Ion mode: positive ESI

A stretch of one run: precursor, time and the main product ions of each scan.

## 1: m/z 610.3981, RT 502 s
{(95.0846;43) (221.1202;42) (227.2002;166) (311.3007;39) (532.3431;43) (606.9578;39) (607.4091;83) (608.3909;361) (608.8865;442) (610.3983;999)}

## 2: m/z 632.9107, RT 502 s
{(83.0854;103) (227.2018;103) (353.1934;68) (353.3039;65) (629.4435;67) (629.9190;110) (630.3983;330) (630.9006;121) (631.4070;163) (632.9133;999)}

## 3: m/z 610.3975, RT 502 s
{(227.2015;154) (228.2043;24) (309.2786;32) (607.3783;49) (607.4528;68) (607.9081;35) (608.3804;307) (608.5003;24) (608.8885;245) (610.3994;999)}

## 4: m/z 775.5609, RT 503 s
{(214.1394;57) (309.2726;55) (351.2324;53) (771.5209;81) (771.5513;73) (772.0074;104) (772.4780;57) (772.9612;102) (773.5503;295) (775.5494;999)}

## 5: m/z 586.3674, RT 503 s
{(115.0714;165) (199.0923;112) (227.2004;367) (228.2101;215) (299.2753;128) (558.0287;140) (583.4115;165) (583.4525;246) (584.3928;215) (586.3693;999)}

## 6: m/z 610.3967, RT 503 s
{(227.2015;57) (353.2399;47) (424.3587;31) (607.4350;32) (607.4691;68) (607.9206;59) (608.3813;139) (608.4217;68) (608.8862;100) (610.3981;999)}

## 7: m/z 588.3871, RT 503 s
{(227.2027;238) (228.2017;77) (337.2575;53) (558.0349;117) (578.3926;65) (585.4587;65) (586.0613;149) (586.3698;665) (586.8679;283) (588.3848;999)}

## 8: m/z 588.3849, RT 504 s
{(115.1107;39) (227.1972;104) (551.7733;30) (558.0145;109) (585.4479;50) (586.0474;86) (586.2888;34) (586.3709;207) (586.8707;137) (588.3858;999)}

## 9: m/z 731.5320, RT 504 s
{(133.0837;26) (217.1029;27) (307.2539;43) (407.3720;34) (728.4388;29) (728.4964;67) (729.4507;35) (729.5160;207) (729.8756;40) (731.5278;999)}

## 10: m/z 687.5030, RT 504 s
{(81.0336;29) (227.0379;29) (309.2730;36) (355.0814;31) (371.0957;36) (429.0946;43) (684.4634;38) (684.9799;35) (685.4843;300) (687.5003;999)}

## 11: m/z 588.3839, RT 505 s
{(175.1302;42) (227.1946;79) (228.1994;39) (558.0200;58) (585.4319;62) (586.0438;143) (586.3640;92) (586.4581;42) (586.8699;78) (588.3851;999)}

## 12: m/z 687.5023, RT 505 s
{(223.0627;47) (225.0417;36) (355.0833;37) (371.1081;36) (684.4816;52) (684.9409;42) (685.4842;220) (685.5897;41) (685.9579;46) (687.5020;999)}

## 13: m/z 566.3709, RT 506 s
{(189.1010;44) (205.1072;34) (227.1772;98) (228.2076;47) (282.2787;34) (311.3142;37) (563.4288;101) (564.3613;227) (564.8680;81) (566.3712;999)}

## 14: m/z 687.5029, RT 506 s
{(189.1090;29) (225.0448;33) (361.2323;51) (400.2899;30) (403.2411;31) (483.3739;31) (496.8471;32) (684.4716;141) (685.4920;172) (687.5027;999)}

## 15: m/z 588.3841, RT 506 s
{(121.0658;37) (173.1576;43) (227.2041;77) (450.3383;37) (558.0198;73) (585.3904;47) (586.0529;130) (586.3933;114) (586.8825;93) (588.3842;999)}

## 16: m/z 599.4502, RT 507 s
{(91.0432;26) (115.1141;49) (117.0903;27) (173.1550;64) (206.1381;24) (243.1784;26) (279.2367;26) (596.4590;32) (597.4106;42) (599.4496;999)}

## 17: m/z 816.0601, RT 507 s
{(309.2676;111) (795.5934;51) (812.0344;98) (812.5452;127) (813.0400;174) (813.4774;75) (813.5428;164) (813.5848;131) (814.5272;132) (816.0600;999)}

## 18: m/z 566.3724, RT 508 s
{(157.0971;39) (227.2016;47) (272.1103;32) (284.2893;47) (295.1902;32) (315.1812;44) (411.3600;52) (563.4396;47) (564.8580;68) (566.3694;999)}

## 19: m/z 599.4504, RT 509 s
{(123.1214;21) (173.1577;33) (186.1392;24) (187.0606;25) (312.3028;26) (411.3479;23) (560.4980;26) (596.4576;25) (597.4320;118) (599.4509;999)}

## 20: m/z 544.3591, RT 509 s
{(81.0352;41) (117.0940;54) (227.2000;75) (261.1582;41) (277.2184;34) (373.1106;41) (435.8464;35) (481.2086;40) (542.3685;53) (544.3607;999)}

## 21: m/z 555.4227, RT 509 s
{(227.1250;15) (227.1979;14) (281.2420;14) (308.1501;16) (466.8217;15) (534.5059;17) (552.0287;16) (552.3738;35) (553.3607;23) (555.4226;999)}

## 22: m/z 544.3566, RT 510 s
{(109.0987;42) (183.1721;42) (193.1434;57) (273.1897;41) (409.0828;44) (541.3636;42) (541.8905;63) (542.3328;44) (542.3693;50) (544.3574;999)}

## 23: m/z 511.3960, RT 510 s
{(117.0883;54) (235.9887;52) (290.8013;49) (341.3324;43) (346.9985;64) (469.9623;47) (483.1224;52) (493.4156;54) (509.3439;111) (511.3990;999)}

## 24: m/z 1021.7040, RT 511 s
{(227.1982;37) (323.2602;25) (849.6329;26) (1017.6721;82) (1017.7294;57) (1018.1121;26) (1018.6814;94) (1019.6776;72) (1019.8883;26) (1021.7006;999)}

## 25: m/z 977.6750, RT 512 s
{(227.1994;59) (228.2007;21) (309.2682;35) (777.4917;32) (973.6483;139) (974.5703;23) (974.6401;76) (975.6664;32) (976.0760;23) (977.6744;999)}

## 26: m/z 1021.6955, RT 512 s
{(227.1985;55) (575.4487;27) (599.3624;34) (613.4622;31) (1017.6738;82) (1018.1384;32) (1018.6450;102) (1019.6333;68) (1020.1500;56) (1021.7010;999)}

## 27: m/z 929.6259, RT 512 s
{(309.2844;101) (311.2854;82) (844.5790;80) (847.0311;85) (925.6649;160) (926.0941;82) (927.5639;95) (927.6095;132) (927.6800;175) (929.6129;999)}

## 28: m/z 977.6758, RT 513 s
{(227.2013;29) (228.1956;19) (311.2924;24) (973.6362;65) (973.7220;30) (973.9355;20) (974.6549;49) (975.6487;41) (975.6984;32) (977.6740;999)}

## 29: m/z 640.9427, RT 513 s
{(155.1055;122) (411.3590;198) (480.4122;122) (637.3937;173) (637.4670;204) (637.5540;157) (637.5836;144) (639.1503;141) (639.3998;144) (640.9493;999)}

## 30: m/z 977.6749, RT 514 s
{(227.2006;35) (463.3400;32) (896.5604;25) (973.7261;70) (974.5889;40) (974.6873;37) (975.6445;45) (975.6864;35) (976.1080;33) (977.6754;999)}

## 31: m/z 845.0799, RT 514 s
{(199.1324;55) (329.1826;58) (836.9203;59) (841.5662;167) (841.6558;55) (842.0438;136) (842.1118;96) (842.5964;138) (843.5342;258) (845.0821;999)}

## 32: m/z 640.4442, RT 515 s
{(97.0641;87) (97.1021;103) (210.1704;119) (484.4077;90) (636.9581;135) (637.4748;170) (637.9351;111) (638.3881;159) (638.4711;196) (640.4499;999)}

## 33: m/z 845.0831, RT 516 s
{(309.1899;67) (311.2952;61) (841.5617;225) (842.0478;76) (842.1127;96) (842.5543;120) (842.6037;153) (843.0228;92) (843.5646;244) (845.0823;999)}

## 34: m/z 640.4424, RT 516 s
{(117.0911;125) (184.8886;79) (195.0987;82) (214.1469;93) (290.1741;73) (511.7435;79) (588.8487;98) (637.4098;191) (637.5114;200) (640.4415;999)}

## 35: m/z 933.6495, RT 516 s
{(228.2109;43) (309.2794;41) (690.2241;30) (929.6609;42) (930.6072;33) (930.6536;29) (931.1192;53) (931.6241;43) (931.7114;37) (933.6524;999)}

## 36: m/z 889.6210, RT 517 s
{(309.2826;20) (323.2552;20) (690.4560;24) (885.5891;58) (885.6565;24) (886.5404;31) (886.6006;19) (887.5748;65) (887.6379;41) (889.6238;999)}

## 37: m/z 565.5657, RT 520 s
{(281.2912;230) (282.2780;670) (299.3032;259) (309.3226;79) (310.3059;575) (311.2988;92) (311.3248;127) (563.3898;90) (563.4378;217) (565.5696;999)}

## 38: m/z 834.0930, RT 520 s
{(99.0796;390) (117.0921;411) (215.1433;602) (227.2008;815) (244.1624;439) (325.1711;383) (792.0825;404) (830.0629;411) (831.5671;694) (832.5395;999)}

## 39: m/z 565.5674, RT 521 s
{(81.0347;96) (281.2934;136) (282.2796;999) (283.2811;209) (299.3051;107) (300.3060;111) (309.3269;100) (310.3081;703) (311.3152;166) (565.5697;643)}

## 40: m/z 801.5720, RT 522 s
{(99.0432;12) (309.2772;20) (601.3974;15) (797.5054;21) (798.5227;12) (798.5714;13) (799.0275;17) (799.5259;14) (799.5935;28) (801.5726;999)}

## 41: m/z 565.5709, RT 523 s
{(81.0298;109) (281.2959;160) (282.2781;606) (283.2821;354) (299.3094;338) (309.3359;128) (310.3121;666) (311.3067;145) (327.3350;189) (565.5644;999)}

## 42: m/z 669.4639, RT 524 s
{(80.9470;112) (184.0718;95) (283.2647;100) (300.2769;78) (666.4905;121) (667.3411;85) (667.4156;173) (667.4938;130) (667.9335;178) (669.4674;999)}

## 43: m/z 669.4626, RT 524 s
{(283.2616;80) (311.3125;78) (411.3558;78) (666.4339;97) (666.5033;69) (666.6631;85) (666.9641;142) (667.4305;80) (667.4973;101) (669.4666;999)}

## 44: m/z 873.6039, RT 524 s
{(283.2639;76) (311.3000;93) (525.2903;70) (869.5774;211) (870.0698;271) (870.3700;70) (870.5715;196) (871.0696;105) (871.6002;141) (873.6017;999)}

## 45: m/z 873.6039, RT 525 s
{(309.2802;81) (310.2796;58) (869.5629;68) (869.5984;70) (870.0681;153) (870.5576;83) (870.6280;81) (871.1163;115) (871.6016;213) (873.6035;999)}

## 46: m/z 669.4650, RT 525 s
{(237.1140;55) (264.1367;64) (268.2722;69) (292.8154;65) (293.0765;67) (349.2439;79) (638.3817;64) (667.3446;64) (667.4777;116) (669.4641;999)}

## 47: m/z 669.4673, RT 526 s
{(86.0965;89) (239.0543;62) (285.8022;71) (291.2179;69) (321.2962;71) (379.2499;68) (385.2443;77) (666.4733;91) (666.9976;64) (669.4716;999)}

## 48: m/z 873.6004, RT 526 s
{(258.1835;53) (309.2885;126) (333.2826;66) (789.5055;62) (869.5706;210) (870.0822;203) (870.5576;148) (871.0900;173) (871.6172;209) (873.5971;999)}

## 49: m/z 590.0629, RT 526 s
{(171.1186;140) (177.1169;189) (233.1794;177) (513.0270;177) (587.3079;271) (587.3817;259) (587.5494;999) (588.4177;242) (588.5539;773) (590.0621;485)}

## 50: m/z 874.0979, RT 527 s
{(309.2817;75) (310.2806;47) (713.7756;47) (869.5843;44) (870.0764;73) (870.5709;151) (871.0564;50) (871.1544;70) (871.6165;148) (874.1028;999)}

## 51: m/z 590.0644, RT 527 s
{(125.0588;200) (171.1145;120) (307.1880;243) (308.2498;137) (574.2159;144) (586.8968;130) (587.5464;844) (587.6005;158) (588.5604;686) (590.0670;999)}

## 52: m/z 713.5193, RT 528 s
{(146.1113;80) (309.2827;102) (310.2984;73) (333.1701;78) (395.3678;84) (464.4257;75) (710.4999;73) (711.5148;122) (711.7802;84) (713.5116;999)}

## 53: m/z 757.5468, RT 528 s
{(135.1185;67) (184.0787;52) (283.2616;46) (309.2769;93) (454.3024;45) (753.5821;50) (755.0147;67) (755.4720;62) (755.5686;50) (757.5471;999)}

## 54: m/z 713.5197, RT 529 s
{(87.0250;41) (111.0990;44) (177.1120;55) (228.1279;46) (256.7985;41) (283.2635;48) (309.2826;124) (513.3369;48) (711.3682;51) (713.5166;999)}

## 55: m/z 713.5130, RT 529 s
{(133.0897;68) (184.0742;59) (252.1697;57) (267.1174;85) (309.2800;104) (310.2896;64) (710.4971;78) (710.9459;89) (711.5386;169) (713.5200;999)}

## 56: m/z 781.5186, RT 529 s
{(307.2696;223) (309.2785;190) (373.0990;148) (777.5555;151) (778.0131;241) (778.5173;136) (779.5113;323) (779.5610;245) (780.0012;214) (781.5169;999)}

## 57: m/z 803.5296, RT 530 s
{(283.2662;114) (307.2650;157) (309.2780;276) (799.5487;313) (799.9966;122) (800.0292;151) (800.5232;199) (800.5933;125) (801.5770;569) (803.5266;999)}

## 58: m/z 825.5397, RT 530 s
{(101.0570;177) (175.1346;214) (199.1321;161) (293.2009;148) (309.2816;556) (737.9935;145) (821.5916;233) (822.0356;164) (823.0811;148) (825.5517;999)}

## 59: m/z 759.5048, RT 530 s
{(121.0988;141) (133.0848;196) (283.2703;170) (307.2626;210) (309.2791;348) (756.5027;161) (756.5652;135) (757.5397;705) (757.9883;300) (759.4953;999)}

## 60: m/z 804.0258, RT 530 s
{(117.0886;231) (283.2642;182) (307.2632;516) (309.2834;409) (331.1988;169) (719.4745;169) (800.5112;223) (801.5628;433) (802.0314;227) (804.0270;999)}

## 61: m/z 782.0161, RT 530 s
{(153.1313;78) (225.0534;70) (307.2636;125) (309.2769;235) (485.3395;87) (778.5587;74) (779.0112;148) (779.5245;172) (779.5917;85) (782.0193;999)}

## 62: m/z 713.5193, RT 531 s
{(93.0770;58) (283.2658;77) (308.2659;95) (523.1796;77) (548.3423;73) (671.6122;84) (710.9730;106) (711.4863;177) (711.5209;144) (713.5146;999)}

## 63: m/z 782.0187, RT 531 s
{(101.0620;94) (117.0892;235) (133.1016;94) (301.0615;96) (309.2874;243) (374.1084;88) (778.5250;100) (779.4911;168) (780.5112;288) (782.0158;999)}

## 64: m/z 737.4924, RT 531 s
{(283.2654;144) (299.0541;128) (309.2772;125) (344.9681;163) (385.2390;118) (415.0292;147) (734.5137;155) (735.5599;190) (735.9830;152) (737.4864;999)}

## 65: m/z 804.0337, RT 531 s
{(117.0923;200) (283.2634;182) (309.2794;678) (310.2832;291) (715.9796;187) (800.5634;235) (801.5378;473) (802.0170;239) (802.5321;856) (804.0350;999)}

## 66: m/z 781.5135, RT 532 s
{(147.1142;75) (235.1581;65) (307.2689;149) (309.2798;163) (757.1776;68) (777.5739;94) (778.5488;94) (779.4851;80) (779.5443;163) (781.5177;999)}

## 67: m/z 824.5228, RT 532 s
{(101.0553;431) (283.2633;607) (294.1857;490) (309.2831;411) (538.2504;490) (746.9966;460) (821.0162;421) (821.5192;744) (822.9064;450) (824.5245;999)}

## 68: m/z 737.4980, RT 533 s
{(260.1418;69) (283.2626;108) (307.2653;189) (309.2765;239) (563.5234;68) (734.4526;97) (734.4967;97) (735.4882;156) (735.5264;174) (737.4971;999)}

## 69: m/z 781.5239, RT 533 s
{(309.2773;168) (310.2855;116) (438.2970;145) (610.4493;116) (777.5432;137) (778.5217;101) (778.5524;163) (779.5103;163) (779.5599;201) (781.5177;999)}

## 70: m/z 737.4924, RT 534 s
{(95.0874;102) (125.0603;94) (262.2668;108) (307.2557;165) (309.2799;119) (311.2906;105) (734.5184;176) (735.4954;125) (735.5283;173) (737.4860;999)}

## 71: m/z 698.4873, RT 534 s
{(183.1184;136) (185.1348;189) (266.1443;140) (310.2810;165) (387.2404;148) (695.4524;189) (695.4973;325) (696.0063;189) (696.5180;337) (698.4904;999)}

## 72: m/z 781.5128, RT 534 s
{(181.1875;85) (283.2659;78) (307.2637;79) (309.2827;130) (323.2367;81) (777.5726;114) (778.0168;103) (779.4827;168) (779.5468;160) (781.5183;999)}

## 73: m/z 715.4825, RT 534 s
{(263.2451;98) (307.2618;93) (309.2776;337) (393.2152;90) (433.2641;71) (693.2810;69) (713.4708;100) (713.5202;147) (713.9655;118) (715.4805;999)}

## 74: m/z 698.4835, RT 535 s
{(208.9159;99) (307.2573;185) (309.2698;107) (591.3694;109) (630.3802;95) (694.4847;121) (694.9641;104) (696.4407;159) (696.5070;104) (698.4847;999)}

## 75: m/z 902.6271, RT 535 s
{(117.0901;138) (342.1698;131) (728.4780;161) (824.5439;181) (898.6080;174) (899.6500;289) (900.4935;128) (900.6505;181) (901.1053;243) (902.6182;999)}

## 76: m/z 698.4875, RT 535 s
{(89.0677;66) (269.0911;62) (309.2728;155) (401.2313;67) (417.2267;66) (695.4609;158) (695.5436;105) (696.0327;62) (696.5139;145) (698.4887;999)}

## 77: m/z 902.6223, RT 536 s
{(135.1211;78) (175.1348;76) (291.2226;86) (673.8678;81) (822.0317;85) (825.0284;72) (899.5791;126) (899.6312;181) (900.6313;79) (902.6234;999)}

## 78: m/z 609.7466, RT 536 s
{(139.1073;119) (157.1048;147) (293.1708;115) (353.1678;155) (359.2193;111) (575.3775;127) (606.9000;151) (607.4078;119) (607.4518;155) (609.7500;999)}

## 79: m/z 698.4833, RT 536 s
{(123.1162;37) (307.2594;77) (309.2698;104) (466.3003;49) (694.4723;128) (694.9807;76) (695.9662;106) (696.0154;52) (696.5164;56) (698.4851;999)}

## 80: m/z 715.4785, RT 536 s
{(258.1841;102) (307.2686;181) (309.2813;290) (387.1680;104) (545.4526;87) (711.2480;85) (713.4437;186) (713.5286;140) (713.9779;99) (715.4865;999)}

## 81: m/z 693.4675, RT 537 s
{(149.1296;108) (177.1268;108) (214.1503;115) (309.2812;181) (347.1910;218) (591.4398;131) (639.4839;108) (691.4527;202) (691.5192;176) (693.4636;999)}

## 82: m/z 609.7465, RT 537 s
{(93.0694;70) (117.0939;87) (228.8205;75) (539.0010;83) (588.5411;91) (607.1873;73) (607.3710;91) (607.4340;91) (607.9088;95) (609.7515;999)}

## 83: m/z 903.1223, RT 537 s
{(832.9666;51) (844.0942;65) (874.9467;54) (899.5803;96) (899.6483;68) (900.1642;56) (900.6429;81) (901.0780;81) (901.6221;263) (903.1223;999)}

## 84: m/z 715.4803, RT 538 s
{(279.2343;96) (307.2612;79) (309.2768;216) (310.2798;63) (327.2032;51) (371.2309;54) (712.4668;78) (713.4490;111) (713.5248;75) (715.4808;999)}

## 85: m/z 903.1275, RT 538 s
{(186.1302;96) (323.2523;70) (505.3483;59) (898.5762;54) (899.0884;82) (899.6537;66) (900.6083;78) (900.6357;75) (901.6189;173) (903.1246;999)}

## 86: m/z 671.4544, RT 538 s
{(99.0808;83) (108.0851;101) (215.1495;96) (308.2639;104) (309.2789;225) (496.3327;104) (668.9493;86) (669.4774;170) (669.5228;86) (671.4535;999)}

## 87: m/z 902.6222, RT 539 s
{(173.1152;55) (898.5880;38) (899.0759;66) (899.5244;40) (899.5767;37) (899.6232;70) (899.6631;92) (900.1570;98) (900.6547;50) (902.6248;999)}

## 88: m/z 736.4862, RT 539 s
{(251.1656;112) (283.2599;170) (307.2624;136) (309.2838;242) (483.2648;123) (513.3928;116) (678.7623;119) (718.0007;133) (734.5264;276) (736.4811;999)}

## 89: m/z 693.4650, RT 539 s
{(139.0744;100) (190.9005;203) (244.0912;118) (307.2596;136) (309.2775;400) (310.2758;112) (690.5357;182) (691.4692;164) (691.5132;136) (693.4636;999)}

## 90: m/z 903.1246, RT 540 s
{(736.4792;43) (832.3969;46) (899.5710;63) (899.6417;72) (900.1572;62) (900.2141;44) (900.6387;105) (901.1482;72) (901.6198;241) (903.1225;999)}

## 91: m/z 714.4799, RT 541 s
{(163.1111;91) (243.1361;88) (309.2786;291) (402.2313;127) (679.4707;91) (711.0187;91) (711.4390;196) (711.5117;131) (712.9738;98) (714.4726;999)}

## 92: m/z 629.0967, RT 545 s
{(115.0746;111) (190.9012;368) (244.1699;107) (287.0353;125) (321.1133;103) (480.0415;128) (627.3331;121) (627.4211;514) (627.5283;114) (629.0980;999)}

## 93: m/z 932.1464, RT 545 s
{(661.4026;92) (761.0513;100) (764.9943;89) (846.5425;124) (847.5601;146) (853.5034;94) (929.6633;270) (930.1138;97) (930.6268;224) (932.1412;999)}

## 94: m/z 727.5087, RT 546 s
{(187.1111;60) (425.3896;51) (684.4657;62) (694.4774;57) (724.1082;72) (724.4934;82) (725.0002;53) (725.0418;100) (725.4695;66) (727.5093;999)}

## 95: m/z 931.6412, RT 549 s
{(197.1225;52) (870.8627;51) (927.6627;62) (928.1889;67) (928.6036;74) (928.6569;76) (928.7069;56) (929.5912;72) (929.6589;88) (931.6429;999)}

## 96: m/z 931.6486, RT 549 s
{(308.7282;51) (535.4681;47) (657.4705;46) (759.5309;46) (848.0436;47) (927.6902;55) (928.6472;50) (929.3035;51) (929.6625;73) (931.6428;999)}

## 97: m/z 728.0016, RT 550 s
{(179.1513;838) (206.8656;483) (397.2433;500) (426.3042;725) (486.7674;516) (672.0857;548) (719.2565;435) (725.4687;629) (725.5350;999) (726.4706;516)}

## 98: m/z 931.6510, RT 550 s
{(719.3996;63) (765.0231;61) (847.5588;88) (848.5696;125) (928.6425;87) (929.1619;61) (929.6288;64) (929.6763;76) (929.7228;78) (931.6460;999)}

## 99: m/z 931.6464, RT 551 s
{(309.2801;56) (794.8688;56) (849.0682;60) (928.7109;54) (928.9277;69) (929.1770;58) (929.6305;102) (929.6785;89) (929.9321;56) (931.6424;999)}

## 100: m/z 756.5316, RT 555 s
{(234.1791;105) (309.2809;119) (311.2914;105) (474.3023;115) (541.3292;105) (753.5363;109) (754.0732;188) (754.5830;165) (754.8320;125) (756.5263;999)}
